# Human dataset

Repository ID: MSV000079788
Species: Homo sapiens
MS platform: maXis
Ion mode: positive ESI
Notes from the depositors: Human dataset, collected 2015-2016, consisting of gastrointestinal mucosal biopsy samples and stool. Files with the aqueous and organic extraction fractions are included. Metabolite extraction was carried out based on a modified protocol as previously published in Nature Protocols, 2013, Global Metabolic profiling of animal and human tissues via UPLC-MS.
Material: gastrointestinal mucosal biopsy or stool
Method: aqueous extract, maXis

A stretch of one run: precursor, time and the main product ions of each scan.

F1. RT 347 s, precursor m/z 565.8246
'133.086': 100
'177.112': 67
'144.075': 49
'102.067': 42
'124.079': 38
'146.095': 34
'188.102': 27
'155.098': 25
'166.087': 23
'131.057': 23
'168.106': 18
'437.239': 17
'393.206': 16
'196.084': 15
'233.067': 14
'218.097': 13
'419.230': 13
'262.120': 13
'178.113': 12
'287.147': 12
'174.071': 12
'139.034': 11
'463.256': 11
'221.135': 11
'190.119': 11

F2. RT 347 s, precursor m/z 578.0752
'133.086': 100
'166.090': 52
'102.067': 44
'144.076': 42
'124.079': 41
'177.111': 35
'233.067': 30
'155.097': 27
'576.314': 25
'576.560': 24
'146.093': 23
'262.125': 23
'240.112': 22
'168.107': 20
'221.139': 20
'188.101': 20
'189.043': 17
'265.165': 16
'525.282': 16
'139.051': 16
'137.062': 16
'131.061': 14
'190.115': 14
'134.087': 14
'481.265': 14
'161.051': 13

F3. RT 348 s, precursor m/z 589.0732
'589.073': 100
'177.112': 67
'144.076': 54
'133.085': 47
'587.322': 41
'166.090': 40
'188.102': 37
'102.068': 22
'174.073': 19
'569.315': 19
'152.055': 17
'210.114': 17
'437.243': 17
'182.058': 14
'233.071': 14
'207.049': 14
'481.256': 13
'262.123': 13
'375.199': 13
'232.128': 13
'218.096': 13
'221.135': 12
'240.111': 12

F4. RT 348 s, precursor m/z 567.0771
'133.085': 100
'102.067': 47
'144.075': 47
'177.111': 47
'166.089': 31
'210.115': 25
'188.101': 25
'124.079': 25
'155.098': 23
'168.104': 22
'146.092': 21
'565.301': 18
'122.064': 16
'139.052': 15
'565.550': 14
'174.074': 13
'306.150': 13
'525.278': 13
'303.120': 13
'277.094': 11
'196.086': 11
'287.146': 11
'232.132': 10
'111.069': 10
'162.995': 10
'564.791': 10
'197.775': 10
'243.112': 9
'120.046': 9

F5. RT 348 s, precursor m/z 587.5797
'177.112': 100
'133.086': 98
'166.088': 76
'144.077': 62
'146.096': 47
'188.103': 42
'210.114': 37
'254.140': 31
'168.106': 28
'124.080': 27
'437.241': 27
'196.085': 26
'232.128': 24
'218.097': 22
'233.068': 22
'102.067': 20
'569.318': 20
'131.058': 20
'221.137': 19
'481.266': 17
'174.071': 17
'155.098': 16

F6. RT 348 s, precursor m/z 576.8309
'177.112': 100
'133.086': 98
'124.080': 58
'102.068': 50
'144.076': 38
'155.097': 38
'146.092': 26
'166.090': 21
'168.105': 20
'139.032': 17
'188.103': 16
'210.116': 14
'233.069': 14
'331.169': 14
'196.083': 14
'221.139': 13
'393.212': 12
'277.096': 12
'575.051': 11
'138.032': 11
'437.224': 11
'265.168': 11
'309.191': 10

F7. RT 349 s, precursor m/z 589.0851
'133.085': 100
'177.112': 58
'102.068': 48
'146.094': 31
'144.077': 28
'166.088': 24
'124.080': 20
'155.097': 18
'587.568': 16
'196.085': 14
'240.109': 13
'233.066': 13
'587.320': 13
'134.088': 12
'188.101': 12
'174.070': 10
'210.115': 9
'199.094': 9
'168.108': 9
'551.295': 9
'277.099': 9
'131.062': 8
'178.115': 8
'130.044': 8
'481.258': 7

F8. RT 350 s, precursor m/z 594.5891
'133.086': 100
'177.112': 72
'144.076': 62
'166.089': 53
'124.079': 49
'102.067': 34
'188.103': 33
'196.087': 24
'146.092': 24
'221.137': 24
'174.072': 21
'210.119': 19
'155.098': 18
'578.064': 18
'525.282': 17
'218.098': 16
'437.233': 15
'569.315': 14
'393.212': 14
'481.257': 13
'139.031': 13
'419.223': 13
'331.169': 13
'139.050': 12
'438.235': 12
'277.097': 12
'152.062': 12
'117.094': 12
'243.114': 11
'168.106': 11

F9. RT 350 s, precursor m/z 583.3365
'133.085': 100
'177.112': 77
'144.077': 51
'188.101': 47
'166.088': 28
'393.209': 27
'155.099': 25
'569.314': 24
'102.067': 22
'146.092': 21
'349.183': 20
'124.080': 20
'151.058': 18
'221.140': 18
'438.236': 18
'479.236': 17
'204.070': 17
'233.073': 16
'437.233': 16
'525.286': 16
'277.101': 15
'295.074': 15
'567.054': 15
'131.067': 15
'168.106': 14
'210.110': 14
'189.042': 14
'111.040': 13
'556.286': 13
'174.072': 12

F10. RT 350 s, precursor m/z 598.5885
'133.086': 100
'177.113': 93
'166.089': 63
'124.079': 60
'102.067': 56
'144.075': 44
'188.102': 43
'232.131': 39
'134.088': 39
'146.093': 38
'174.073': 22
'221.139': 21
'155.101': 20
'277.092': 20
'481.263': 20
'168.108': 18
'419.225': 17
'233.071': 16
'161.050': 14
'152.057': 14
'210.116': 14
'190.120': 14
'240.109': 13
'570.316': 13

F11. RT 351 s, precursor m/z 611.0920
'144.075': 100
'133.085': 92
'611.087': 86
'166.087': 52
'177.113': 51
'609.586': 41
'188.102': 41
'102.066': 41
'146.092': 40
'221.139': 31
'124.081': 31
'393.205': 20
'210.113': 19
'609.330': 18
'168.106': 18
'233.071': 17
'365.143': 17
'437.237': 16
'277.099': 16
'196.086': 15
'582.321': 15
'569.314': 14
'525.277': 14
'265.158': 14
'155.098': 14
'148.037': 14

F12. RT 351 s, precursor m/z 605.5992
'133.086': 100
'177.112': 57
'144.076': 43
'124.080': 35
'102.066': 28
'146.093': 28
'166.089': 27
'221.139': 24
'188.104': 24
'155.099': 15
'210.117': 14
'525.285': 11
'569.320': 10
'570.321': 10
'232.127': 10
'143.069': 9
'589.327': 9
'196.088': 9
'131.069': 9
'174.069': 9
'190.122': 9
'139.031': 8
'331.173': 8
'168.108': 8
'159.105': 8
'588.823': 8
'306.156': 7
'122.061': 7
'481.259': 7
'175.087': 7
'149.083': 7
'375.198': 7
